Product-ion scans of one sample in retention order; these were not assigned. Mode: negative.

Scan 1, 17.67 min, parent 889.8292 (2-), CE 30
102.9564: 16, 112.9854: 79, 173.4877: 100, 180.9727: 24, 238.9311: 17, 248.9607: 62, 306.9180: 24, 316.9476: 37, 384.9345: 17, 1388.2004: 16.

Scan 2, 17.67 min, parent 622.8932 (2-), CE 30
112.9853: 87, 143.1059: 3, 173.4884: 29, 180.9730: 27, 248.9603: 100, 316.9474: 49, 384.9341: 15, 405.3745: 3, 452.9245: 6, 520.9102: 3.

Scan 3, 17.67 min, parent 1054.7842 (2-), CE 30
148.8114: 48, 148.8197: 66, 148.8277: 88, 148.8369: 100, 148.8439: 44, 148.8536: 44, 173.4832: 52, 248.9603: 59, 306.9190: 65, 374.9071: 63.

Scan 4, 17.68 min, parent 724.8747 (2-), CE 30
112.9853: 37, 173.4847: 3, 180.9727: 26, 248.9602: 100, 316.9474: 59, 384.9351: 13, 452.9222: 3.

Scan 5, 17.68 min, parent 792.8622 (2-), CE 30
112.9854: 35, 173.4910: 4, 180.9727: 20, 210.9258: 1, 248.9602: 100, 316.9475: 72, 384.9351: 22, 452.9221: 7, 520.9082: 2.

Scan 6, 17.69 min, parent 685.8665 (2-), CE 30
102.9564: 20, 112.9853: 100, 173.4871: 38, 180.9728: 39, 238.9314: 62, 248.9601: 93, 306.9187: 66, 316.9473: 52, 374.9059: 25, 442.8931: 17.

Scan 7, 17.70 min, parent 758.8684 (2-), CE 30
112.9854: 78, 173.4901: 36, 180.9728: 28, 248.9603: 100, 316.9476: 69, 337.5861: 5, 384.9349: 32, 452.9204: 19, 520.9084: 5, 588.8964: 7.

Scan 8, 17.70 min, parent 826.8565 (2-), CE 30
112.9853: 100, 173.4847: 64, 173.4937: 17, 180.9725: 33, 248.9603: 100, 279.2327: 65, 316.9478: 70, 384.9344: 51, 452.9220: 30, 766.5405: 14.

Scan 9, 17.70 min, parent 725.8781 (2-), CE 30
112.9854: 61, 173.4824: 9, 173.4915: 20, 180.9728: 26, 248.9604: 100, 249.9636: 33, 316.9475: 51, 317.9507: 28, 384.9362: 16, 385.9387: 8.

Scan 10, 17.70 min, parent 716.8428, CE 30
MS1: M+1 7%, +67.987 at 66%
104.9537: 50, 112.9854: 44, 148.8324: 28, 148.8414: 14, 172.9410: 24, 180.9723: 18, 238.9314: 17, 240.9281: 100, 248.9603: 32, 308.9162: 40.

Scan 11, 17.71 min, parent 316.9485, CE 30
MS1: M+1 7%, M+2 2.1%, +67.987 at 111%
112.9849: 100.

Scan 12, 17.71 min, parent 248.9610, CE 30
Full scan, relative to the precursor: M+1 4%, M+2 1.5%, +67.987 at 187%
112.9852: 100, 173.4895: 1.

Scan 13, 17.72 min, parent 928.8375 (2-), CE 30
112.9854: 34, 173.4870: 25, 180.9730: 16, 248.9603: 100, 316.9474: 97, 316.9685: 5, 384.9352: 53, 452.9226: 24, 520.9103: 13, 1636.6776: 4.

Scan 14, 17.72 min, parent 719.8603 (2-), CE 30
102.9568: 22, 112.9854: 100, 173.4904: 61, 180.9726: 38, 238.9316: 45, 248.9603: 84, 306.9180: 56, 316.9474: 50, 374.9067: 30, 384.9370: 19.

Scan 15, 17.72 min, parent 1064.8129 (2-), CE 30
112.9854: 70, 173.4841: 100, 173.4938: 46, 180.9729: 15, 248.9604: 67, 316.9476: 72, 384.9348: 46, 452.9220: 44, 520.9131: 17, 1777.4545: 16.

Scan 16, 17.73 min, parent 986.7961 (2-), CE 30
112.9851: 32, 173.4847: 100, 173.4942: 27, 238.9314: 35, 248.9598: 26, 306.9188: 44, 316.9477: 20, 374.9066: 44, 442.8941: 34, 1289.2587: 16.

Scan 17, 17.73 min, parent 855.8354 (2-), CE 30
102.9565: 13, 112.9854: 93, 173.4866: 100, 180.9724: 22, 238.9314: 20, 248.9602: 53, 306.9189: 32, 316.9478: 38, 374.9058: 15, 406.0701: 15.

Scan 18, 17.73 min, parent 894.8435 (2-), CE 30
111.6786: 12, 112.9854: 100, 173.4813: 17, 173.4904: 59, 180.9727: 34, 248.9606: 86, 316.9478: 55, 384.9349: 46, 452.9227: 22, 1333.4976: 12.

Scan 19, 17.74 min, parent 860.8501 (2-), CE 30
112.9853: 35, 173.4843: 10, 173.4934: 3, 180.9727: 19, 248.9602: 100, 316.9475: 94, 384.9347: 44, 452.9229: 15, 489.9970: 2, 520.9075: 5.

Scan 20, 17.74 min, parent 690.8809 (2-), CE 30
112.9854: 76, 173.4889: 9, 180.9728: 31, 248.9602: 100, 267.4463: 3, 316.9475: 69, 384.9344: 28, 452.9225: 10, 520.9116: 3, 1259.2665: 3.

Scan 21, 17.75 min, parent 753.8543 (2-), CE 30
112.9853: 90, 173.4861: 83, 180.9725: 35, 238.9316: 49, 248.9604: 100, 306.9183: 47, 316.9476: 60, 374.9070: 38, 384.9351: 32, 442.8919: 17.

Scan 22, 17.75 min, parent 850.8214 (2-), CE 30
102.9564: 13, 112.9853: 18, 173.4864: 39, 180.9727: 11, 238.9314: 59, 248.9604: 37, 306.9187: 100, 316.9471: 25, 374.9058: 42, 442.8943: 14.

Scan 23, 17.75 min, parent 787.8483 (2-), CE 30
112.9854: 100, 173.4900: 69, 180.9725: 27, 238.9318: 53, 248.9602: 82, 306.9187: 43, 316.9483: 60, 374.9060: 34, 384.9361: 24, 442.8936: 20.

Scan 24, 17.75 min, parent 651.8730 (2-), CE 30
102.9564: 19, 112.9854: 100, 173.4850: 15, 180.9730: 35, 238.9314: 52, 248.9605: 72, 306.9188: 51, 316.9475: 38, 374.9061: 23, 442.8928: 15.

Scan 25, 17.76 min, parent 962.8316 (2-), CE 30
112.9853: 62, 173.4881: 100, 180.9726: 22, 248.9596: 41, 316.9490: 32, 362.7565: 9, 449.2028: 8, 680.6697: 9, 970.9017: 10, 1686.4089: 8.

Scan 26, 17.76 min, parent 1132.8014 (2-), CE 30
112.9852: 79, 148.8204: 57, 148.8284: 100, 148.8382: 82, 148.8468: 60, 148.8552: 45, 173.4877: 94, 248.9602: 81, 316.9475: 87, 384.9358: 53.

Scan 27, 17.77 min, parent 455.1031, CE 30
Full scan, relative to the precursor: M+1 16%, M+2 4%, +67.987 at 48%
75.0493: 2, 112.9853: 100, 114.9897: 14, 168.8064: 2, 179.0560: 3, 180.9725: 2, 182.9769: 2, 341.1073: 9, 370.3466: 2, 383.1934: 2.

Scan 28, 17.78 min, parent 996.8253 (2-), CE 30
112.9855: 53, 173.4833: 25, 173.4930: 22, 180.9727: 21, 248.9603: 96, 281.4211: 9, 316.9476: 100, 384.9352: 61, 452.9227: 34, 520.9100: 14.

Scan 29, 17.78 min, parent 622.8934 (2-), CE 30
112.9854: 87, 173.4835: 8, 173.4930: 6, 180.9728: 34, 248.9603: 100, 316.9475: 58, 384.9350: 17, 452.9219: 6, 944.4017: 2, 1210.3167: 2.

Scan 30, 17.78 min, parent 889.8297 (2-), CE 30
112.9854: 100, 173.4824: 36, 173.4914: 88, 248.9608: 79, 306.9184: 35, 316.9474: 37, 384.9356: 20, 452.9249: 18, 1423.0970: 18, 1727.8633: 18.

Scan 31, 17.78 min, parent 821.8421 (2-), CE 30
112.9854: 84, 173.4878: 100, 180.9724: 37, 238.9311: 30, 248.9605: 82, 306.9188: 43, 316.9467: 54, 374.9060: 28, 384.9342: 18, 442.8926: 16.

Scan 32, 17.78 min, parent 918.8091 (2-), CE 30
102.9567: 14, 112.9856: 32, 173.4893: 33, 238.9312: 62, 248.9608: 42, 306.9194: 100, 316.9482: 24, 374.9064: 74, 442.8954: 41, 1177.0220: 13.

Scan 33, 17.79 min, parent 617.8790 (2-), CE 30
102.9565: 29, 112.9854: 100, 170.9441: 10, 173.4908: 19, 180.9728: 30, 238.9316: 62, 248.9602: 78, 306.9191: 71, 316.9476: 35, 374.9071: 21.

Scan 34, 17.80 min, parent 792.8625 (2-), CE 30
112.9854: 35, 173.4907: 3, 180.9727: 19, 248.9603: 100, 316.9475: 79, 384.9350: 25, 384.9630: 1, 452.9224: 9, 520.9094: 3, 588.8956: 1.

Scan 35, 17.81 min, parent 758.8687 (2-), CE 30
81.4760: 3, 112.9853: 81, 173.4813: 5, 173.4906: 22, 180.9727: 30, 248.9602: 100, 316.9476: 73, 384.9347: 40, 452.9224: 21, 520.9099: 11.

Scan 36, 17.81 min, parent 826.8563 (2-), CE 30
112.9854: 100, 173.4887: 42, 180.9726: 34, 248.9603: 100, 279.2328: 46, 316.9476: 78, 384.9347: 52, 452.9231: 35, 520.9118: 20, 766.5406: 13.

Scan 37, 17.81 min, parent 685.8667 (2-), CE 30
102.9564: 20, 112.9853: 100, 173.4874: 50, 180.9729: 30, 238.9314: 62, 248.9602: 81, 306.9185: 55, 316.9478: 43, 374.9056: 29, 384.9349: 19.

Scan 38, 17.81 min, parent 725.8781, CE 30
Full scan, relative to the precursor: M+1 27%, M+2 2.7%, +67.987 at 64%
112.9854: 100, 113.9888: 14, 180.9729: 41, 181.9762: 8, 248.9603: 97, 249.9638: 35, 313.3100: 3, 316.9477: 30, 317.9514: 12, 384.9350: 12.

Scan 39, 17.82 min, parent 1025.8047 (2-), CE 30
112.9854: 100, 173.4827: 40, 173.4918: 64, 180.9728: 46, 248.9600: 82, 316.9472: 23, 1313.9735: 23, 1346.6047: 23, 1998.6295: 24, 1999.9371: 23.

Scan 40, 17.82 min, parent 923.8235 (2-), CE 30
112.9853: 40, 173.4871: 100, 180.9724: 19, 233.9037: 8, 248.9598: 29, 306.9181: 9, 316.9473: 16, 384.9319: 9, 1298.7493: 9, 1585.3173: 9.

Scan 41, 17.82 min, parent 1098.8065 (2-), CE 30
112.9852: 100, 148.8157: 41, 148.8239: 42, 148.8331: 85, 148.8417: 48, 148.8506: 46, 173.4872: 75, 180.9725: 32, 248.9600: 67, 316.9477: 42.

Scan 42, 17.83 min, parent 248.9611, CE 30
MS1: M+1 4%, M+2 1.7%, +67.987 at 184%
112.9852: 100.

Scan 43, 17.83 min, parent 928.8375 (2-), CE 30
112.9854: 43, 173.4888: 18, 180.9730: 21, 248.9602: 100, 316.9475: 98, 384.9347: 50, 406.8387: 4, 452.9225: 27, 520.9100: 8, 1468.2960: 3.

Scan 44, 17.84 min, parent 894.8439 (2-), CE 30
112.9854: 100, 173.4823: 30, 173.4920: 51, 180.9730: 29, 248.9601: 83, 316.9473: 52, 384.9341: 32, 452.9225: 25, 520.9091: 18, 656.8853: 10.

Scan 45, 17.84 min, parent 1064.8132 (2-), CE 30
112.9855: 81, 173.4826: 25, 173.4915: 54, 180.9729: 30, 248.9602: 100, 316.9478: 97, 384.9344: 72, 452.9232: 42, 520.9097: 19, 1696.3315: 15.

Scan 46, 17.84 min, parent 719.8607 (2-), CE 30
102.9564: 23, 112.9853: 99, 173.4861: 88, 180.9726: 40, 238.9317: 36, 248.9604: 100, 306.9184: 60, 316.9475: 36, 374.9066: 29, 442.8928: 30.

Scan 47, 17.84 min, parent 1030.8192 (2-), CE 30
112.9854: 84, 173.4864: 100, 180.9726: 30, 248.9605: 75, 306.3540: 11, 316.9475: 42, 384.9343: 22, 406.2189: 12, 452.9228: 14, 520.9103: 14.

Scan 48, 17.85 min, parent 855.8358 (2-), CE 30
112.9854: 100, 173.4827: 28, 173.4921: 45, 180.9725: 36, 238.9310: 25, 248.9603: 70, 306.9186: 30, 316.9476: 39, 374.9058: 20, 384.9359: 23.

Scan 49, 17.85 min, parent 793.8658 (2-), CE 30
112.9853: 73, 148.8266: 14, 148.8360: 19, 180.9729: 31, 248.9604: 100, 249.9638: 27, 316.9476: 66, 317.9508: 32, 384.9354: 21, 385.9388: 14.

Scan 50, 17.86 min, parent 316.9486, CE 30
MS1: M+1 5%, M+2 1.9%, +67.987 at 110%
112.9849: 100.

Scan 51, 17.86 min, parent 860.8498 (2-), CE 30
112.9854: 36, 173.4883: 11, 180.9728: 20, 248.9603: 100, 316.9475: 90, 384.9349: 38, 452.9221: 14, 520.9102: 7, 588.8946: 2, 1336.9449: 2.

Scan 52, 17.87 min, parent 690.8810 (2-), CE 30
112.9854: 81, 173.4815: 3, 173.4907: 9, 180.9727: 29, 248.9603: 100, 316.9476: 61, 384.9350: 27, 452.9225: 15, 520.9088: 6, 588.8945: 3.

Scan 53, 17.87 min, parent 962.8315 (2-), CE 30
112.9853: 90, 173.4885: 100, 180.9725: 23, 248.9604: 67, 316.9470: 37, 384.9352: 29, 452.9219: 13, 602.9683: 10, 829.2955: 8, 1177.0125: 9.

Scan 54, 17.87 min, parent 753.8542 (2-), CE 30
112.9854: 100, 173.4874: 40, 180.9729: 38, 238.9316: 44, 248.9603: 70, 306.9189: 52, 316.9477: 50, 374.9060: 35, 384.9354: 24, 442.8940: 18.

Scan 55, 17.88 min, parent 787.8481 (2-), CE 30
112.9854: 100, 173.4822: 31, 173.4918: 52, 180.9727: 21, 238.9317: 24, 248.9604: 80, 306.9191: 39, 316.9481: 52, 374.9070: 27, 442.8939: 19.

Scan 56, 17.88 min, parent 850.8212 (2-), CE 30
102.9563: 13, 112.9851: 20, 173.4899: 49, 238.9316: 61, 248.9611: 35, 306.9187: 100, 316.9474: 26, 374.9064: 48, 384.9342: 11, 442.8949: 12.

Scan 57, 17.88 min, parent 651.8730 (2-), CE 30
102.9564: 22, 112.9853: 100, 173.4848: 27, 180.9729: 42, 238.9314: 65, 248.9602: 75, 306.9189: 56, 316.9480: 44, 374.9068: 30, 384.9351: 16.

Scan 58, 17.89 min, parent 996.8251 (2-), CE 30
112.9853: 73, 173.4812: 11, 173.4905: 36, 180.9728: 29, 248.9601: 100, 316.9477: 98, 384.9350: 68, 452.9223: 44, 520.9120: 23, 588.8985: 11.

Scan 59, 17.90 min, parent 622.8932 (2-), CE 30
112.9853: 85, 173.4873: 6, 180.9727: 31, 248.9603: 100, 316.9475: 53, 384.9353: 19, 418.8307: 2, 452.9201: 6, 520.9109: 2, 588.8947: 2.

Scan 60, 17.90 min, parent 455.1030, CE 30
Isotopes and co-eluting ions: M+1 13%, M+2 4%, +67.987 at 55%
112.9854: 100, 113.9887: 3, 114.9896: 16, 179.0559: 2, 180.0183: 2, 180.9725: 5, 182.9769: 3, 237.0872: 2, 306.0573: 2, 341.1087: 8.

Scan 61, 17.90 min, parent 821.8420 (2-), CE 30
112.9855: 100, 173.4861: 97, 180.9725: 43, 238.9313: 20, 248.9607: 85, 306.9189: 39, 316.9479: 44, 374.9063: 39, 384.9346: 24, 510.8814: 21.

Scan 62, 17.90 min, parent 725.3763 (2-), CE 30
112.9853: 45, 173.4826: 1, 173.4923: 2, 180.9728: 27, 248.9603: 100, 316.9475: 57, 384.9349: 15, 452.9224: 5, 520.9089: 1.

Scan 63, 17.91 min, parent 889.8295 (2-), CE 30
112.9854: 44, 171.4136: 8, 173.4894: 100, 180.9724: 12, 238.9325: 9, 248.9607: 34, 249.9288: 8, 306.9198: 9, 316.9482: 17, 384.9364: 11.

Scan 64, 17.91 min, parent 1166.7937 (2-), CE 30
112.9855: 45, 173.4895: 100, 180.9724: 13, 248.9601: 35, 316.9472: 13, 405.8256: 11, 405.8817: 12, 1145.6167: 9, 1170.3344: 9, 1261.0476: 10.

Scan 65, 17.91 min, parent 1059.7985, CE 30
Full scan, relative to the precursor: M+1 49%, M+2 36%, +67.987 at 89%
78.0394: 21, 112.9854: 100, 113.0453: 19, 145.0210: 20, 248.9603: 37, 249.8218: 20, 306.9187: 25, 404.2329: 22, 431.3954: 23, 798.1507: 25.

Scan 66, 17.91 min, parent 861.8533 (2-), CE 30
112.9853: 73, 173.4890: 49, 180.9727: 31, 248.9602: 100, 249.9645: 21, 316.9478: 74, 317.9524: 24, 384.9354: 33, 385.9400: 15, 452.9243: 13.

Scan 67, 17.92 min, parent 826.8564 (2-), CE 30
112.9854: 96, 173.4886: 39, 180.9729: 34, 248.9603: 100, 279.2326: 31, 316.9475: 79, 384.9351: 42, 452.9227: 20, 520.9102: 17, 766.5400: 9.

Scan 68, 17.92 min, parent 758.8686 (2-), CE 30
112.9854: 79, 173.4867: 13, 180.9727: 30, 248.9603: 100, 316.9475: 69, 384.9349: 34, 418.8297: 3, 452.9229: 19, 520.9086: 9, 588.8962: 7.

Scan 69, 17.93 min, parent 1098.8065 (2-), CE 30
87.7189: 14, 112.9854: 100, 173.4896: 90, 180.9726: 37, 248.9601: 56, 264.4444: 14, 316.9473: 33, 611.0922: 16, 1400.5267: 14, 1425.5975: 15.

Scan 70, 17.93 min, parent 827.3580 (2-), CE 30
112.9854: 91, 173.4900: 16, 180.9727: 30, 248.9603: 100, 249.9634: 4, 316.9476: 78, 384.9344: 41, 452.9218: 23, 520.9092: 20, 588.8968: 5.

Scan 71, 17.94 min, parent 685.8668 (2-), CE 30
102.9564: 23, 112.9854: 87, 173.4874: 72, 180.9726: 23, 238.9314: 43, 248.9601: 100, 306.9190: 55, 316.9478: 37, 374.9062: 28, 384.9341: 19.

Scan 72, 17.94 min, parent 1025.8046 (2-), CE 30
96.0411: 10, 112.9854: 41, 173.4895: 100, 227.7110: 10, 248.9600: 32, 384.9345: 11, 1002.3615: 11, 1346.4963: 14, 1600.4738: 10, 1862.6906: 13.

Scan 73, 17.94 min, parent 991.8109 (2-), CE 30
112.9850: 77, 148.8099: 42, 148.8176: 58, 148.8257: 64, 148.8347: 100, 148.8432: 51, 148.8513: 33, 173.4841: 45, 248.9602: 56, 316.9467: 34.

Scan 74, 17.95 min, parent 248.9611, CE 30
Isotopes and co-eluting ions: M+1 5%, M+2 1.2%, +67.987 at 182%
112.9852: 100, 173.4907: 2.

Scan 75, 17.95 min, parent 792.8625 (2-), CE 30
112.9854: 41, 173.4840: 4, 173.4932: 2, 180.9728: 22, 248.9603: 100, 316.9475: 76, 384.9352: 27, 452.9228: 9, 520.9095: 3, 588.8995: 2.

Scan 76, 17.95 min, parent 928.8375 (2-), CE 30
112.9853: 49, 173.4883: 33, 180.9727: 21, 248.9602: 100, 316.9474: 97, 316.9687: 4, 384.9349: 50, 452.9225: 23, 520.9094: 11, 588.8958: 6.

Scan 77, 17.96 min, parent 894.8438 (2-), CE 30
112.9853: 100, 173.4868: 39, 180.9727: 23, 248.9603: 89, 316.9476: 56, 384.9354: 34, 407.3857: 9, 452.9220: 35, 520.9089: 17, 588.8984: 10.

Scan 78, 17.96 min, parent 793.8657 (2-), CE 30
112.9854: 52, 173.4889: 40, 180.9731: 21, 248.9601: 100, 249.9634: 23, 316.9475: 59, 317.9510: 25, 384.9345: 18, 385.9383: 13, 452.9228: 11.

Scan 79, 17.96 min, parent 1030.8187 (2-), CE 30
112.9854: 100, 159.6189: 13, 173.4860: 74, 180.9727: 31, 248.9600: 62, 316.9475: 26, 384.9357: 20, 1997.4672: 12, 1998.6919: 13, 1999.7258: 18.

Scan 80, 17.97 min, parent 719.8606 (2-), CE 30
102.9563: 27, 112.9854: 100, 173.4837: 65, 173.4931: 38, 180.9726: 33, 238.9315: 55, 248.9601: 100, 306.9184: 59, 316.9480: 61, 374.9058: 42.

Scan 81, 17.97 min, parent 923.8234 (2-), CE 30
112.9854: 100, 118.8038: 18, 173.4824: 58, 173.4922: 75, 180.9727: 34, 248.9602: 46, 306.9193: 23, 316.9474: 31, 384.9350: 27, 1559.0046: 19.

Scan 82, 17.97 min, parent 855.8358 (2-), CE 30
112.9852: 78, 173.4885: 100, 180.9728: 21, 238.9311: 29, 248.9603: 66, 316.9474: 31, 374.9064: 21, 384.9344: 16, 406.6618: 15, 510.8828: 17.

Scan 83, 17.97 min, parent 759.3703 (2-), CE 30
112.9853: 82, 173.4875: 7, 180.9728: 36, 248.9603: 100, 249.9637: 4, 316.9475: 73, 384.9348: 38, 452.9225: 19, 520.9106: 9, 588.8958: 4.

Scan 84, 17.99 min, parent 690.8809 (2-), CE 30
112.9854: 91, 173.4817: 5, 173.4911: 13, 180.9729: 31, 248.9603: 100, 316.9475: 69, 384.9352: 27, 418.8296: 6, 452.9226: 15, 520.9093: 5.

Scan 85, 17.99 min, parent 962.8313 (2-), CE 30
112.9853: 96, 173.4847: 60, 173.4937: 14, 180.9726: 28, 248.9603: 100, 316.9477: 58, 384.9362: 28, 452.9218: 20, 520.9099: 17, 588.8953: 12.

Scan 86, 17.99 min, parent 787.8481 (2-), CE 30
112.9853: 100, 173.4848: 80, 180.9730: 23, 238.9303: 29, 248.9603: 82, 306.9189: 52, 316.9481: 46, 374.9066: 41, 384.9349: 27, 442.8944: 32.

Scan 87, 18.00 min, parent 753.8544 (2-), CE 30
112.9855: 100, 173.4818: 31, 173.4912: 85, 180.9734: 31, 238.9327: 31, 248.9601: 89, 306.9185: 56, 316.9474: 56, 374.9080: 39, 442.8945: 27.

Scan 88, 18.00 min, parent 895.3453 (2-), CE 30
112.9854: 97, 173.4827: 13, 173.4921: 18, 180.9732: 34, 248.9602: 100, 316.9476: 77, 384.9349: 37, 452.9221: 26, 520.9092: 18, 588.8965: 12.

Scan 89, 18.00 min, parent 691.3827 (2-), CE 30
112.9853: 87, 173.4902: 10, 180.9728: 32, 248.9603: 100, 249.9636: 6, 316.9476: 75, 317.9517: 3, 384.9350: 29, 452.9228: 14, 520.9087: 4.

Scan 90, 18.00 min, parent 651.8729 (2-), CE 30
102.9564: 31, 112.9853: 98, 173.4825: 31, 173.4920: 48, 180.9727: 43, 238.9315: 64, 248.9599: 100, 306.9184: 70, 316.9476: 41, 374.9067: 25.

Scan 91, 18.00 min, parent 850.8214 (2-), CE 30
112.9850: 26, 173.4876: 96, 238.9315: 51, 248.9602: 31, 306.9187: 100, 316.9475: 21, 374.9063: 39, 442.8937: 18, 690.9114: 11, 1097.4736: 11.

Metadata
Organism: Helicoverpa armigera
Mass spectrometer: Thermo Fusion Tribrid Orbitrap
Medium: artificial diet
Time: early response (0.5-6 h)
Method: negative mode
Treatment: artificial diet (control)
Material: whole larvae
Sample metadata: sample source: Early
Dataset: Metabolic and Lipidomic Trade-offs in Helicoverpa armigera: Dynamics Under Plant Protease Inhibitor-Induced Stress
